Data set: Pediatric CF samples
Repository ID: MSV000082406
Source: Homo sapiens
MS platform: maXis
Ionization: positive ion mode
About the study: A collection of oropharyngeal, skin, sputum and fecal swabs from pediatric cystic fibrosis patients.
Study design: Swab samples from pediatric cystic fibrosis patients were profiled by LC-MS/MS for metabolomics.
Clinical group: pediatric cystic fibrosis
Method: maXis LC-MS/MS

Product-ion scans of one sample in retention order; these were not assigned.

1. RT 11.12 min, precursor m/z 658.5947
strong (>30%): 225.070 309.276
medium (5-30%): 310.278 311.291 345.236
weak (<5%): 85.096 133.079 133.097 151.113 174.128 177.109 371.228 380.228 401.225 403.232 404.246 655.446 656.500

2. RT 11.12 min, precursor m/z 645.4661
strong (>30%): 309.280 643.493 645.470
medium (5-30%): 99.076 135.111 175.134 233.080 310.273 319.184 325.196 337.105 345.237 359.178 361.236 363.250 364.256 574.469 578.502

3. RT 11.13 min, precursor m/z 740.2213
strong (>30%): 108.082 115.070 117.087 157.118 175.130 186.120 215.158 233.173 308.144 389.251 447.293 505.328 563.369 737.506 738.497
medium (5-30%): 380.242 407.298 738.578

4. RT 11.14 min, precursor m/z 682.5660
strong (>30%): 337.099 365.133 366.135 679.551 682.568
medium (5-30%): 283.262 338.109 339.102 401.229 527.403 680.547
weak (<5%): 263.236 367.141 371.255 399.217 615.539 619.528 680.479

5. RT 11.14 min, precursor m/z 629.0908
strong (>30%): 283.261
medium (5-30%): 117.085 175.130 186.119 233.173 244.162 284.264 313.194 321.319 331.210 389.248 409.260 447.289 505.339 563.375 621.420 627.455 629.093

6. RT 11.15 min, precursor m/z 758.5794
strong (>30%): 184.069 758.579
medium (5-30%): 186.072 227.196 228.198 283.259 307.262 308.266 323.259 324.261 327.145 393.222 401.226 445.229 530.659 620.530 755.580 756.572

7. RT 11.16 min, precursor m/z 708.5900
strong (>30%): 227.198 365.134 708.582
medium (5-30%): 228.200 366.135 706.544 706.932
weak (<5%): 95.083 133.087 149.130 174.101 229.207 283.264 312.295 368.228 645.505 705.554 706.446

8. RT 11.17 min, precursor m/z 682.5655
strong (>30%): 337.104 365.133 682.566
medium (5-30%): 163.107 197.117 283.258 338.107 345.199 361.248 366.135 679.551 680.550
weak (<5%): 149.090 193.118 245.225 293.138 367.145 401.230

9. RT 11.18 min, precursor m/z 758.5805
strong (>30%): 184.069 758.575
medium (5-30%): 185.077 227.197 307.259 310.280 323.258 324.262 351.218 397.384 398.377 437.289 445.231 756.543 756.600
weak (<5%): 309.274 619.397 755.573

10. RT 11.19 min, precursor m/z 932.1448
strong (>30%): 175.128 929.159 929.672 930.175 932.149
medium (5-30%): 117.088 157.119 186.120 215.143 233.172 244.163 273.181 302.206 505.332 563.370 621.422 679.461 911.627

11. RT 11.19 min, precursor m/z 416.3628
strong (>30%): 151.072
medium (5-30%): 107.043 150.064 152.076 191.104 192.106
weak (<5%): 111.039 121.061 121.095 122.071 124.085 146.099 152.053 158.071 163.107 177.087 187.103 386.376

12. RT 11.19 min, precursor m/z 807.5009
strong (>30%): 493.386
medium (5-30%): 337.102 494.389
weak (<5%): 338.103 381.258 495.387

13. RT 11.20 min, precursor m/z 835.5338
strong (>30%): 365.134 493.386 494.390
medium (5-30%): 133.084 309.279 366.136
weak (<5%): 117.085 135.096 178.113 249.115 277.215 281.247 293.132 310.280 353.309 381.258 549.423 833.721

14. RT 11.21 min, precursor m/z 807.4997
strong (>30%): 337.103 493.385 494.388
medium (5-30%): 338.105 381.262 495.392
weak (<5%): 307.258 309.271

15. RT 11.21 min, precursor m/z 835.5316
strong (>30%): 365.133 493.383 494.387
medium (5-30%): 177.107 309.274 366.137 381.257 495.381 699.483 833.690
weak (<5%): 133.081 195.119 215.148 233.174 293.134 309.218 832.623 833.644

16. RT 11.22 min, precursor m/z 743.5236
strong (>30%): 233.173 309.276
medium (5-30%): 157.117 175.126 177.109 215.141 244.162 273.181 310.281 409.261 447.294 505.337 563.365 582.538 699.486 737.499 741.552 741.579

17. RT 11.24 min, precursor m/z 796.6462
strong (>30%): 227.198
medium (5-30%): 117.086 149.056 149.091 175.134 177.108 228.200 233.171 293.134 447.296 493.381 514.394 563.371 679.456 794.496 794.546 794.995 796.643

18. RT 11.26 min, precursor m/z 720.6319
strong (>30%): 283.260
medium (5-30%): 284.263
weak (<5%): 109.094 239.143 281.247 307.260 309.273 323.253 358.215 717.479 717.533

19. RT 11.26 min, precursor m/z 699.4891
strong (>30%): 309.276
medium (5-30%): 310.280 427.250 669.481 670.479 699.489
weak (<5%): 167.105 240.149 267.161 355.283 357.279 401.228 403.241 500.249 629.449 671.477 696.577 697.550

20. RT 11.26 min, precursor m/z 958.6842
strong (>30%): 115.071 157.117 175.133 233.172 273.186 955.712 956.715 958.684
medium (5-30%): 99.076 117.087 270.705 291.218 302.207 309.233 328.747 331.228 349.255 447.291

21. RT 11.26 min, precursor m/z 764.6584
strong (>30%): 283.260 699.487
medium (5-30%): 175.135 201.163 255.222 269.247 284.265 309.275 481.374 669.474 700.487 744.831 761.529 761.575 762.520 762.579 762.639 764.658

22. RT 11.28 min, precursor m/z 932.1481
strong (>30%): 175.128 233.172 929.161 929.674 930.164 930.641 932.144
medium (5-30%): 117.086 206.135 215.154 244.169 264.180 302.705 590.441 679.486 737.498 738.518 928.639

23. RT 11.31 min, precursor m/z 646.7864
strong (>30%): 337.101 576.495
medium (5-30%): 115.073 157.119 175.131 233.173 291.209 309.276 387.235 389.247 447.294 467.311 505.338 563.375 577.495 578.507 621.412 644.498

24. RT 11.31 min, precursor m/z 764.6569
strong (>30%): 283.261
medium (5-30%): 177.108 255.230 284.258 309.275 325.271 326.269 351.215 409.270 421.341 629.440 699.487 737.493 761.523 761.580 762.524 762.641 764.664

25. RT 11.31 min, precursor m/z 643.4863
strong (>30%): 117.085 175.128 309.278 389.249 576.496 641.469 643.479
medium (5-30%): 115.071 157.113 233.173 279.228 349.261 447.291 448.311 563.371 577.489 621.422 641.525

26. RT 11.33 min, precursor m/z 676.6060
strong (>30%): 283.259 337.103 365.134
medium (5-30%): 284.264 366.138
weak (<5%): 133.084 283.304 285.267 338.109 391.242 674.505

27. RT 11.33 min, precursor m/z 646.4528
strong (>30%): 117.085 175.130 233.168 309.276 337.100 389.251 409.268 447.288 505.333 563.372 576.494 578.502 643.495 644.510 644.559
medium (5-30%): 157.121 281.243 621.409

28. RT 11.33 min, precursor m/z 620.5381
strong (>30%): 227.197
medium (5-30%): 133.082 171.114 228.200 229.207 255.235 307.184 363.250 617.537 618.476 618.541
weak (<5%): 183.175 209.069 211.090 405.358 554.360 560.559 617.464

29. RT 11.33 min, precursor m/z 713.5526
strong (>30%): 713.551
medium (5-30%): 113.133 167.106 201.123 227.202 229.206 277.215 307.259 308.266 323.253 429.274 576.496 577.493 645.554 710.583 711.508 711.544 711.589

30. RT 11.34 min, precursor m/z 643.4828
strong (>30%): 115.071 117.087 157.101 175.129 186.120 215.138 233.169 291.209 309.278 389.249 447.292 505.335 563.369 576.492 621.411 641.500 641.533 643.485

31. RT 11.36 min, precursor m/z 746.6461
strong (>30%): 309.276
medium (5-30%): 310.280 746.656
weak (<5%): 133.081 149.092 311.284 337.102 438.290 438.780 496.827 577.510 583.890 621.405 743.500 743.549 743.579 744.545 744.843

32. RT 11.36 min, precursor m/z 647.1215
strong (>30%): 337.103 447.292 505.330
medium (5-30%): 117.087 157.120 175.129 206.137 233.172 291.215 309.276 389.248 448.288 563.375 576.496 577.496 621.419 622.417 645.501

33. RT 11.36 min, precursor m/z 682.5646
strong (>30%): 337.103 365.132 366.137 682.567
medium (5-30%): 338.104 361.233 401.226 679.540 680.543
weak (<5%): 249.146 283.261 293.138 339.110 343.224 362.232 367.140 379.249 399.225

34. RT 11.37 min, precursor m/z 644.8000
strong (>30%): 117.088 157.118 175.129 186.120 233.172 291.215 309.275 380.246 447.293 505.336 563.371 564.380 576.493 621.416 622.433
medium (5-30%): 331.205 389.250 577.492

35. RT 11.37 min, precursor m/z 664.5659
strong (>30%): 227.198 664.558
medium (5-30%): 228.204 365.141
weak (<5%): 151.110 183.096 233.149 294.123 325.194 351.117 379.272 383.215 467.983 662.493 662.917

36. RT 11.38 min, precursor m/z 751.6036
strong (>30%): 751.605
medium (5-30%): 149.057 227.197 309.286 310.283 311.288 320.142 748.576 749.605
weak (<5%): 133.080 182.118 228.196 283.170 469.276 584.383 613.513 718.494 749.543

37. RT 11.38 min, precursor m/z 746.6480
strong (>30%): 309.275 310.276
medium (5-30%): 87.041 743.577 744.849 746.649
weak (<5%): 91.050 147.115 149.078 265.158 276.154 311.191 397.378 431.292 563.375 609.469 679.458 744.465

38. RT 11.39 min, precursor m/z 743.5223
strong (>30%): 175.128 309.275
medium (5-30%): 117.086 157.119 215.146 293.130 310.282 397.375 447.298 505.329 525.855 621.411 679.460 738.507 739.581 740.560 741.566 743.533

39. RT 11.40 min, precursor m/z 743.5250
strong (>30%): 117.089 233.170 309.275
medium (5-30%): 115.070 157.117 215.144 244.165 310.280 313.190 447.287 505.339 609.487 676.581 679.458 680.472 740.561 741.518 741.569

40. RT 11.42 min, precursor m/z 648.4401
strong (>30%): 337.102
medium (5-30%): 117.089 215.141 233.173 338.104 389.245 409.267 447.288 505.332 563.379 648.436
weak (<5%): 175.128 186.121 291.216 380.251 438.289 621.420 645.508

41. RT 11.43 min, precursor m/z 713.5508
strong (>30%): 401.223 713.549
medium (5-30%): 152.116 197.182 213.158 228.203 307.259 379.345 399.205 403.231 576.483 618.042 643.478 644.470 645.542 646.537 709.588 711.527

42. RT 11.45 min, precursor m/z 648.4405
strong (>30%): 337.103
medium (5-30%): 117.086 175.130 233.174 338.109 389.254 447.293 505.335 563.375 621.419 648.439
weak (<5%): 186.118 215.144 313.194 380.241 409.267 467.310 645.510

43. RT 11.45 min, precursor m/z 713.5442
strong (>30%): 713.547
medium (5-30%): 193.090 307.262 401.235 402.237 403.245 429.259 431.238 576.497 577.486 577.517 643.471 645.545 709.586 710.602 711.491 711.530 711.571

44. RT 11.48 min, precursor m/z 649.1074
strong (>30%): 337.103
medium (5-30%): 338.107 389.252 447.290
weak (<5%): 117.086 157.120 175.129 233.173 244.161 248.161 371.241 380.242 496.328 505.330 525.345 563.372 621.418 647.499

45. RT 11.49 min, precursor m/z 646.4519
strong (>30%): 115.071 117.087 175.129 186.119 233.171 244.163 281.244 291.212 337.101 389.248 447.290 448.296 467.310 505.331 563.375 621.417
medium (5-30%): 215.144 409.263

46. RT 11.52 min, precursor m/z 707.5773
strong (>30%): 365.133 707.578
medium (5-30%): 227.198 309.276 311.286 366.139 705.533
weak (<5%): 121.064 127.069 167.104 209.111 228.205 235.164 243.098 310.278 366.227 367.138 704.517

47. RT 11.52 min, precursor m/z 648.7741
strong (>30%): 337.102
medium (5-30%): 175.129 338.107 389.245 447.291 563.377 648.772
weak (<5%): 117.087 215.139 233.173 291.216 409.265 448.290 505.330 609.478 621.414 645.494 646.501

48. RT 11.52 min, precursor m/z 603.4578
strong (>30%): 319.185 365.134 603.463
medium (5-30%): 109.092 149.137 199.140 231.214 255.232 259.034 259.167 268.236 291.188 311.286 319.230 320.184 321.194 323.254 601.437

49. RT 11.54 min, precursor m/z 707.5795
strong (>30%): 365.135 707.580
medium (5-30%): 227.198 309.279 310.277 311.289 366.138
weak (<5%): 137.094 175.129 184.118 213.161 228.204 243.096 263.161 283.263 519.422 705.515 705.544

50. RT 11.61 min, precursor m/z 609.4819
strong (>30%): 327.225
medium (5-30%): 109.099 247.238 328.227 609.481
weak (<5%): 107.081 135.112 150.137 151.106 178.179 241.216 265.245 293.285 299.157 327.295 329.227 368.251 607.522

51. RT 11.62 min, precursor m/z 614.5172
strong (>30%): 309.276
medium (5-30%): 93.067 111.073 123.122 169.116 247.233 260.130 307.305 308.298 310.275 313.268 328.232 329.202 334.270 411.394 611.501 612.640 614.521

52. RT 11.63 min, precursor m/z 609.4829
strong (>30%): 327.225
medium (5-30%): 163.145 247.243 265.250 311.293 328.229 609.486
weak (<5%): 95.081 105.064 121.098 161.129 177.158 191.176 263.237 310.281 329.234 337.109 607.527

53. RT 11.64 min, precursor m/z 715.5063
strong (>30%): 715.505
medium (5-30%): 135.111 161.128 177.091 177.112 203.104 275.135 287.134 289.157 309.278 310.274 326.146 337.104 449.211 593.440 646.528 713.489 713.533

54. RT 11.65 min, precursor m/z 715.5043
strong (>30%): 289.156 715.507
medium (5-30%): 203.104 237.126 243.150 283.257 290.151 300.137 309.277 401.216 403.242 429.257 437.207 449.206 539.424 592.444 713.483 713.528

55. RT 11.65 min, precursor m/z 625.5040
strong (>30%): 625.500
medium (5-30%): 125.095 139.067 154.086 167.104 176.082 183.098 195.098 229.210 277.180 283.161 295.190 317.168 321.326 345.235 622.547 623.496 623.535

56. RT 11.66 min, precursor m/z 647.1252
strong (>30%): 337.104
medium (5-30%): 157.120 175.131 233.172 281.245 291.213 302.202 331.208 371.241 389.246 447.286 505.334 545.369 583.483 609.487 610.478 643.534 645.515

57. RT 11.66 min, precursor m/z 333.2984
strong (>30%): 105.030 149.056
medium (5-30%): 77.035 150.064 217.153 267.153 305.157
weak (<5%): 106.033 257.162

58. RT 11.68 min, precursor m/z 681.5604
strong (>30%): 337.102 365.133 681.560
medium (5-30%): 338.106 361.238 366.138 401.226 679.537
weak (<5%): 115.069 135.113 139.072 267.161 283.260 329.228 343.233 367.138 379.246 610.477

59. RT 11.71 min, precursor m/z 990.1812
strong (>30%): 244.163 986.192 987.207 987.709 988.213 990.189
medium (5-30%): 117.087 186.120 233.171 271.712 273.184 329.246 425.225 447.295 505.335 620.410 677.476 986.737

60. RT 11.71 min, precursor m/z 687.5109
strong (>30%): 401.227 402.233 403.243 685.497
medium (5-30%): 83.080 95.078 115.071 137.103 157.118 193.109 263.147 283.271 331.177 335.294 404.253 438.791 684.517 687.504

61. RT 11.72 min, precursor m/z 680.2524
strong (>30%): 337.103 365.134
medium (5-30%): 283.259 284.263 327.222 338.103 366.138 609.477
weak (<5%): 133.080 151.107 153.087 183.094 184.096 367.144 610.480 611.500 677.456 677.526

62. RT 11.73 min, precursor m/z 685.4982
strong (>30%): 401.230 403.238 682.562 685.500
medium (5-30%): 139.074 149.127 308.261 325.212 327.231 375.212 389.169 399.211 399.294 401.275 402.232 617.565 681.571 683.537

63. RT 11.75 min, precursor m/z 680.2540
strong (>30%): 337.103 365.133
medium (5-30%): 283.260 338.106 366.137
weak (<5%): 111.078 249.158 284.264 327.220 329.242 339.106 366.091 609.481 677.512 678.520

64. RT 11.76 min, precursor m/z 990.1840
strong (>30%): 987.210 987.703 990.188
medium (5-30%): 157.120 175.128 233.189 244.160 302.203 360.241 360.754 418.302 419.291 563.399 563.901 735.474 911.624 986.697 988.196

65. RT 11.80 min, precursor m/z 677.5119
strong (>30%): 337.103 365.134
medium (5-30%): 283.260 284.264 338.102 366.143 675.515 677.515
weak (<5%): 133.098 161.105 209.119 219.222 327.215 352.325 357.281 451.261 609.483 674.517

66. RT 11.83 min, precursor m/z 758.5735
strong (>30%): 184.071
medium (5-30%): 97.095 111.077 117.087 162.139 175.127 293.210 309.278 335.217 445.234 446.287 447.232 621.420 669.417 738.510 755.616 756.571 758.572

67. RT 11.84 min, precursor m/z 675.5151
strong (>30%): 337.100 365.133
medium (5-30%): 227.197 283.261 284.262 327.229 357.277 389.226 673.501 673.540 675.521
weak (<5%): 151.111 197.190 269.252 333.176 366.136 385.304 609.483

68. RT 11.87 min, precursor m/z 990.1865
strong (>30%): 987.215 987.706 988.212 990.185
medium (5-30%): 117.083 175.125 186.119 215.145 233.170 273.182 302.209 505.330 621.419 679.451 737.495 795.545 853.585 911.615

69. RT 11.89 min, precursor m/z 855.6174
strong (>30%): 855.621
medium (5-30%): 133.090 189.092 254.140 255.225 314.275 384.158 525.877 553.367 698.530 822.487 852.681 853.646
weak (<5%): 109.095 233.225 244.160 285.187 493.851

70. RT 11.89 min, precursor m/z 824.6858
strong (>30%): 255.228
medium (5-30%): 119.081 150.097 153.127 174.103 175.134 177.111 239.142 256.233 261.106 297.278 327.189 371.233 373.240 821.590 822.253 822.536 822.619

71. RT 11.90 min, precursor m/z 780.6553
strong (>30%): 255.230 777.559 778.573
medium (5-30%): 183.210 184.070 240.235 256.229 283.262 284.271 297.278 336.136 337.105 429.280 469.290 497.318 610.483 736.601 778.654

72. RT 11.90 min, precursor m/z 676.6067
strong (>30%): 337.102 365.134
medium (5-30%): 283.259 327.226 338.105 366.137 609.479
weak (<5%): 284.264 673.499 674.517

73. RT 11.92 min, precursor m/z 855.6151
strong (>30%): 855.614
medium (5-30%): 184.070 411.365 851.686 853.623
weak (<5%): 117.089 119.079 167.121 265.256 279.143 314.273 405.236 464.355 539.439 599.497 786.572 852.634 853.998

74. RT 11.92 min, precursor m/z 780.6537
strong (>30%): 255.230
medium (5-30%): 99.115 103.073 147.076 177.104 255.192 256.229 283.265 297.271 379.206 417.202 721.488 776.597 777.557 777.595 778.539 778.609 780.664
